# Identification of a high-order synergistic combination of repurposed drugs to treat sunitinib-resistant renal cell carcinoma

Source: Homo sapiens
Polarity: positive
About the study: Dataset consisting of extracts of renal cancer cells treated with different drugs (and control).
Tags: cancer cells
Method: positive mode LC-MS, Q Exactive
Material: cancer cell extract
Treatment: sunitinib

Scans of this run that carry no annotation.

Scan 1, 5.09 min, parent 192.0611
Low (0-10%): [86.9928, 151.0348, 105.0030, 118.0345, 82.0140, 68.9826, 129.0196]
Mid (10-30%): [100.0243, 110.0084]
High (30-70%): [146.0294]
Top (70-100%): [128.0188]

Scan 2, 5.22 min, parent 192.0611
Low (0-10%): [105.0030, 86.9928, 82.0140, 151.0348, 118.0345, 68.9826, 129.0197]
Mid (10-30%): [100.0242, 110.0084]
High (30-70%): [146.0294]
Top (70-100%): [128.0188]

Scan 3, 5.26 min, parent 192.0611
Low (0-10%): [86.9928, 105.0031, 151.0348, 82.0139, 118.0345, 68.9826]
Mid (10-30%): [100.0242, 110.0083]
High (30-70%): [146.0294]
Top (70-100%): [128.0188]

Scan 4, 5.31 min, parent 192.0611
Low (0-10%): [110.0083, 105.0030, 86.9928, 151.0348, 118.0345, 82.0140, 68.9825]
Mid (10-30%): [100.0242]
High (30-70%): [146.0294]
Top (70-100%): [128.0188]

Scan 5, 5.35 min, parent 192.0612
Low (0-10%): [86.9928, 105.0030, 151.0348, 118.0345, 82.0140, 68.9825, 129.0198]
Mid (10-30%): [100.0242, 110.0083]
High (30-70%): [146.0293]
Top (70-100%): [128.0188]

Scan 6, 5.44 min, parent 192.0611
Low (0-10%): [86.9928, 105.0030, 151.0349, 82.0140, 118.0346, 68.9825]
Mid (10-30%): [100.0242, 110.0084]
High (30-70%): [146.0294]
Top (70-100%): [128.0188]

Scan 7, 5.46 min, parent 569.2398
Low (0-10%): [227.0582, 84.9113, 217.1582, 523.2363, 541.2466, 56.9653, 245.0687, 265.0730, 116.9853, 91.0543, 221.0693, 333.1366, 421.1528, 167.0376, 213.0429, 351.1459]
Mid (10-30%): [185.0480, 133.1009, 98.9753]
High (30-70%): [569.2411, 203.0584]
Top (70-100%): [85.0762]

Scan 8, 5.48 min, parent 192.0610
Low (0-10%): [110.0083, 86.9928, 105.0031, 151.0348, 82.0140, 118.0345, 68.9825, 129.0198]
Mid (10-30%): [100.0243]
High (30-70%): [146.0294]
Top (70-100%): [128.0188]

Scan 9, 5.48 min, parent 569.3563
Low (0-10%): [133.1008, 98.9754, 227.0582, 84.9114, 217.1584, 56.9653, 523.2368, 116.9859, 245.0694, 265.0747, 541.2456, 167.0378, 333.1376]
Mid (10-30%): [185.0477]
High (30-70%): [203.0583]
Top (70-100%): [85.0762]

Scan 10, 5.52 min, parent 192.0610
Low (0-10%): [105.0030, 86.9928, 82.0140, 151.0348, 118.0345, 68.9826]
Mid (10-30%): [100.0242, 110.0084]
High (30-70%): [146.0294]
Top (70-100%): [128.0188]

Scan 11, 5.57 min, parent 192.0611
Low (0-10%): [105.0031, 86.9928, 151.0348, 82.0140, 118.0346, 68.9826]
Mid (10-30%): [100.0243, 110.0084]
High (30-70%): [146.0294]
Top (70-100%): [128.0188]

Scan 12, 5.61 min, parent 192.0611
Low (0-10%): [86.9928, 151.0349, 105.0031, 82.0140, 118.0345, 68.9826]
Mid (10-30%): [100.0243, 110.0084]
High (30-70%): [146.0294]
Top (70-100%): [128.0188]

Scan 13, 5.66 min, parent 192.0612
Low (0-10%): [105.0031, 86.9928, 151.0349, 118.0345, 82.0140, 68.9825]
Mid (10-30%): [100.0243, 110.0083]
High (30-70%): [146.0294]
Top (70-100%): [128.0188]

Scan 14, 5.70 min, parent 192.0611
Low (0-10%): [86.9928, 82.0140, 118.0345, 105.0031, 151.0349, 68.9826]
Mid (10-30%): [100.0243, 110.0085]
High (30-70%): [146.0295]
Top (70-100%): [128.0189]

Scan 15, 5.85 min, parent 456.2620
Low (0-10%): [369.2305, 131.0012, 56.9654, 314.2084, 149.0120, 112.9909, 336.2214, 332.2183, 416.2364, 387.2414]
Mid (10-30%): [295.1931]
High (30-70%): [331.2147, 415.2355]
Top (70-100%): [313.2041]

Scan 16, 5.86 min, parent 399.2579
Low (0-10%): [333.2485, 151.0451, 179.0394, 326.1296, 162.0304, 131.0182, 143.0187]
Mid (10-30%): [133.0343, 283.0863]
High (30-70%): [399.2581]
Top (70-100%): [161.0290]

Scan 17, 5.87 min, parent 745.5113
Low (0-10%): [369.2296, 387.2404, 314.2078, 625.4677, 332.2207, 149.0120, 607.4564, 354.2302, 416.2385, 56.9653, 131.0015, 336.2196, 184.0738]
Mid (10-30%): [295.1927, 699.5075]
High (30-70%): [331.2147, 415.2353]
Top (70-100%): [313.2041]

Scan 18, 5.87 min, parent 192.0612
Low (0-10%): [110.0084, 151.0349, 105.0031, 86.9928, 118.0345, 82.0140, 68.9826]
Mid (10-30%): [100.0243]
High (30-70%): [146.0294]
Top (70-100%): [128.0188]

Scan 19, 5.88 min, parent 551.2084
Low (0-10%): [313.2055, 301.2112, 309.1898, 92.0345, 529.7340, 135.1270, 399.3818, 103.0791, 67.0959]
Mid (10-30%): [220.9347, 353.2643, 198.9889, 475.1797, 483.2087, 523.2044, 363.1805, 431.1711]
High (30-70%): [90.9767, 437.2149]
Top (70-100%): [505.2049]

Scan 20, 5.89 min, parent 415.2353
Low (0-10%): [56.9653, 336.2203, 149.0118, 210.9158, 314.2042, 216.8928, 121.1009, 154.8742, 163.9789, 138.9299, 65.0183, 77.9870]
Mid (10-30%): [295.1935, 369.2302]
High (30-70%): [331.2143, 415.2351]
Top (70-100%): [313.2040]

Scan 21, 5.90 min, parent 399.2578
Low (0-10%): [225.8274, 141.0203, 77.9838, 53.0144]
Mid (10-30%): [326.1282, 133.0340, 333.2462]
High (30-70%): [399.2582, 283.0868]
Top (70-100%): [161.0289]

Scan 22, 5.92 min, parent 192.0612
Low (0-10%): [151.0349, 86.9928, 105.0031, 82.0140, 118.0346, 68.9825]
Mid (10-30%): [100.0243, 110.0084]
High (30-70%): [146.0294]
Top (70-100%): [128.0189]

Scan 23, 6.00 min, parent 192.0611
Low (0-10%): [151.0349, 86.9928, 105.0031, 82.0140, 118.0346, 68.9826]
Mid (10-30%): [100.0243, 110.0083]
High (30-70%): [146.0294]
Top (70-100%): [128.0188]

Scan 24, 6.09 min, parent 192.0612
Low (0-10%): [105.0031, 118.0346, 82.0140, 86.9928, 151.0348, 68.9826]
Mid (10-30%): [100.0243, 110.0084]
High (30-70%): [146.0294]
Top (70-100%): [128.0188]

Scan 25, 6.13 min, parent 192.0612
Low (0-10%): [105.0031, 151.0349, 118.0345, 86.9928, 82.0140, 68.9826, 129.0198]
Mid (10-30%): [100.0243, 110.0084]
High (30-70%): [146.0294]
Top (70-100%): [128.0188]

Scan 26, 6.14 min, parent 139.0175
Low (0-10%): [116.9719, 122.0709, 97.9914, 81.0450, 57.0453, 121.0397, 97.0758, 96.0809, 99.0555, 112.0868, 122.0965, 94.0653, 98.0962, 116.0018]
Mid (10-30%): [98.0714]
Top (70-100%): [56.9654]

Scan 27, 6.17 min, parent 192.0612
Low (0-10%): [110.0084, 86.9928, 151.0348, 105.0030, 118.0345, 82.0139, 68.9825]
Mid (10-30%): [100.0243]
High (30-70%): [146.0294]
Top (70-100%): [128.0188]

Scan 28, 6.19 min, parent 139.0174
Low (0-10%): [116.9717, 122.0708, 97.9911, 81.0448, 121.0391, 57.0453, 97.0761, 111.0914, 116.0014]
High (30-70%): [98.0712]
Top (70-100%): [56.9654]

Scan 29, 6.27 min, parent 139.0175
Low (0-10%): [116.9715, 97.0760, 96.0807, 121.0391, 97.9913, 57.0453, 98.0961, 112.0868, 71.0607, 122.0960, 82.0654, 111.0913, 56.0499, 99.0545, 82.8764, 96.0555]
Mid (10-30%): [122.0707, 81.0449]
High (30-70%): [98.0712]
Top (70-100%): [56.9654]

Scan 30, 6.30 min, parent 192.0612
Low (0-10%): [86.9928, 151.0348, 105.0030, 82.0140, 118.0345, 68.9825]
Mid (10-30%): [100.0242, 110.0083]
High (30-70%): [146.0294]
Top (70-100%): [128.0188]

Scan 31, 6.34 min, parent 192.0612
Low (0-10%): [110.0083, 151.0348, 105.0031, 86.9928, 118.0345, 82.0140, 68.9826]
Mid (10-30%): [100.0242]
High (30-70%): [146.0293]
Top (70-100%): [128.0188]

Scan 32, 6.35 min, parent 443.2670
Mid (10-30%): [90.9766, 424.2554, 157.9872]
High (30-70%): [443.2728]
Top (70-100%): [341.2354]

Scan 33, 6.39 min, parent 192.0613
Low (0-10%): [86.9928, 82.0140, 151.0348, 105.0031, 118.0345, 68.9825]
Mid (10-30%): [100.0243, 110.0084]
High (30-70%): [146.0294]
Top (70-100%): [128.0188]

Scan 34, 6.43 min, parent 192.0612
Low (0-10%): [105.0031, 86.9928, 151.0348, 82.0140, 118.0346, 68.9826, 129.0198]
Mid (10-30%): [100.0243, 110.0083]
High (30-70%): [146.0294]
Top (70-100%): [128.0188]

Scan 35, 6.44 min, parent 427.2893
Low (0-10%): [179.0397, 361.2798, 151.0451, 131.0173, 250.9369, 133.1291, 78.9493, 69.8825]
Mid (10-30%): [133.0337, 337.2161]
High (30-70%): [427.2898]
Top (70-100%): [161.0291]

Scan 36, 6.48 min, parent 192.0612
Low (0-10%): [110.0084, 151.0349, 86.9928, 82.0139, 105.0031, 118.0344, 68.9825]
Mid (10-30%): [100.0243]
High (30-70%): [146.0294]
Top (70-100%): [128.0188]

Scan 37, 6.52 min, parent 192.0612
Low (0-10%): [105.0031, 86.9928, 118.0345, 151.0350, 82.0140, 68.9826, 129.0197]
Mid (10-30%): [100.0243, 110.0084]
High (30-70%): [146.0294]
Top (70-100%): [128.0189]

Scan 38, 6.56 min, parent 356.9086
High (30-70%): [288.9205, 220.9339]
Top (70-100%): [90.9767]

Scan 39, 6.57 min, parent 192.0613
Low (0-10%): [151.0349, 86.9928, 105.0032, 118.0346, 82.0140, 68.9826, 151.0976]
Mid (10-30%): [100.0243, 110.0084]
High (30-70%): [146.0294]
Top (70-100%): [128.0189]

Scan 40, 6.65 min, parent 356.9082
Low (0-10%): [320.8557, 61.0499, 270.0498, 110.9056, 240.1929]
High (30-70%): [288.9211, 220.9342]
Top (70-100%): [90.9767]

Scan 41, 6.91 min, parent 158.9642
Top (70-100%): [90.9771]

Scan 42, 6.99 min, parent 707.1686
Low (0-10%): [185.0769, 369.3503, 91.0578, 60.0814]
Mid (10-30%): [86.0970, 124.9996]
High (30-70%): [707.1710]
Top (70-100%): [184.0735]

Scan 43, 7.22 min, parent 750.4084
Low (0-10%): [184.0732, 693.3516, 88.0955, 70.0656, 471.1499, 487.1812, 333.0698, 331.1440, 67.0549, 387.2865, 85.0770]
Mid (10-30%): [710.3828]
Top (70-100%): [87.0922, 709.3807]

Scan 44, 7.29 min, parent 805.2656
Low (0-10%): [60.0815, 185.0770, 142.1340, 597.6237, 142.0979, 84.0813, 356.2673, 561.7727, 260.8246, 224.7439, 59.0613, 72.0814]
Mid (10-30%): [86.0971, 125.0003]
Top (70-100%): [184.0736]

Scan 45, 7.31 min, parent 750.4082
Low (0-10%): [693.3514, 88.0955, 184.0741, 471.1519, 70.0657, 331.1458, 487.1828]
Mid (10-30%): [710.3861]
Top (70-100%): [87.0922, 709.3813]

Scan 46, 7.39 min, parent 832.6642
Low (0-10%): [86.0971, 91.0578, 167.0558, 124.9998, 757.6046, 299.0637, 355.0724, 312.7683, 207.9335]
High (30-70%): [184.0737]
Top (70-100%): [832.6677]

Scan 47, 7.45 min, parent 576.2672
Low (0-10%): [536.2451, 503.1764, 269.1309, 520.2122, 576.2676, 479.1785, 457.2885]
Mid (10-30%): [87.0922, 519.2089, 331.0524]
Top (70-100%): [535.2404]

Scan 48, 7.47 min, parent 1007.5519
Low (0-10%): [503.1807, 479.1805, 520.2156, 576.2697, 269.1322, 695.9219, 777.5394, 470.5162, 196.0156, 780.0920, 159.9361, 213.1326, 325.0328]
Mid (10-30%): [331.0551, 536.2448]
High (30-70%): [519.2087]
Top (70-100%): [535.2401, 1007.5515]

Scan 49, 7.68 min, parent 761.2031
Low (0-10%): [223.0639, 125.0000, 286.0102, 167.0556, 185.0773, 360.0292, 226.0434, 429.0892, 446.1205]
Mid (10-30%): [285.0099, 299.0620, 73.0475, 371.1017, 355.0703, 225.0430, 86.0969, 372.1025, 356.0711, 300.0625, 359.0288]
High (30-70%): [91.0578]
Top (70-100%): [184.0735]

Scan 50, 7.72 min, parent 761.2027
Low (0-10%): [125.0000, 286.0104, 226.0432, 359.0292, 185.0773, 167.0557, 360.0298, 429.0893, 430.0891]
Mid (10-30%): [371.1016, 299.0619, 285.0097, 355.0703, 73.0475, 225.0431, 86.0969, 372.1024, 356.0711, 223.0639, 300.0627]
High (30-70%): [91.0578]
Top (70-100%): [184.0735]

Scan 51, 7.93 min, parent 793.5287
Low (0-10%): [86.0969]
Mid (10-30%): [131.0817, 184.0735]
Top (70-100%): [85.0766]

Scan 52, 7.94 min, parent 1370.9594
Low (0-10%): [664.4573, 552.3323, 608.3935, 440.2068, 384.1450]
Mid (10-30%): [327.0783, 709.5156, 496.2696]
High (30-70%): [551.3292, 663.4546, 439.2040, 383.1411, 607.3918]
Top (70-100%): [495.2665, 708.5124]

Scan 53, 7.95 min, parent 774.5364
Low (0-10%): [113.1076, 86.0970]
Mid (10-30%): [184.0737]
High (30-70%): [111.0919]
Top (70-100%): [112.0872]

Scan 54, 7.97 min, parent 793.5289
Low (0-10%): [86.0970]
Mid (10-30%): [131.0817, 184.0735]
Top (70-100%): [85.0766]

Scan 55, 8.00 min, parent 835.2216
Low (0-10%): [286.0099, 124.9999, 167.0556, 445.1208, 446.1218, 185.0770, 360.0291, 429.0885]
Mid (10-30%): [73.0475, 285.0097, 371.1019, 355.0704, 86.0969, 225.0430, 359.0287, 372.1025, 356.0713, 300.0620, 223.0638]
High (30-70%): [91.0578, 299.0620]
Top (70-100%): [184.0736]

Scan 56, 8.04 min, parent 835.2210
Low (0-10%): [359.0285, 300.0624, 286.0102, 223.0642, 167.0555, 360.0291, 446.1211, 445.1213, 185.0777, 226.0435]
Mid (10-30%): [299.0620, 285.0100, 371.1018, 73.0475, 355.0708, 86.0969, 225.0430, 372.1024, 125.0000, 356.0710]
High (30-70%): [91.0578]
Top (70-100%): [184.0735]

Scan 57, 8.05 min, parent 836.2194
Low (0-10%): [372.1028, 287.0091, 359.0277, 356.0718]
Mid (10-30%): [285.0094, 299.0613, 355.0699, 371.1019, 225.0431, 86.0970, 357.0674, 125.0002, 300.0624, 373.1008, 223.0642, 185.0772, 286.0104, 167.0552, 301.0602]
High (30-70%): [91.0579, 73.0474]
Top (70-100%): [184.0736]

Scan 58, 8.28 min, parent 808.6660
Low (0-10%): [125.0000, 790.6553, 628.6045, 60.0816, 185.0773, 146.9821]
Mid (10-30%): [86.0970, 264.2688, 262.2531]
Top (70-100%): [184.0736]

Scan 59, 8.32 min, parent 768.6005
Low (0-10%): [125.0000, 627.5327, 60.0817, 146.9819, 185.0773, 57.0705, 81.0704]
Mid (10-30%): [86.0970, 768.5906]
Top (70-100%): [184.0736]

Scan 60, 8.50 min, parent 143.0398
Low (0-10%): [120.0237, 84.9602]
Mid (10-30%): [70.0132, 56.9656]
High (30-70%): [88.0236]
Top (70-100%): [79.0184]
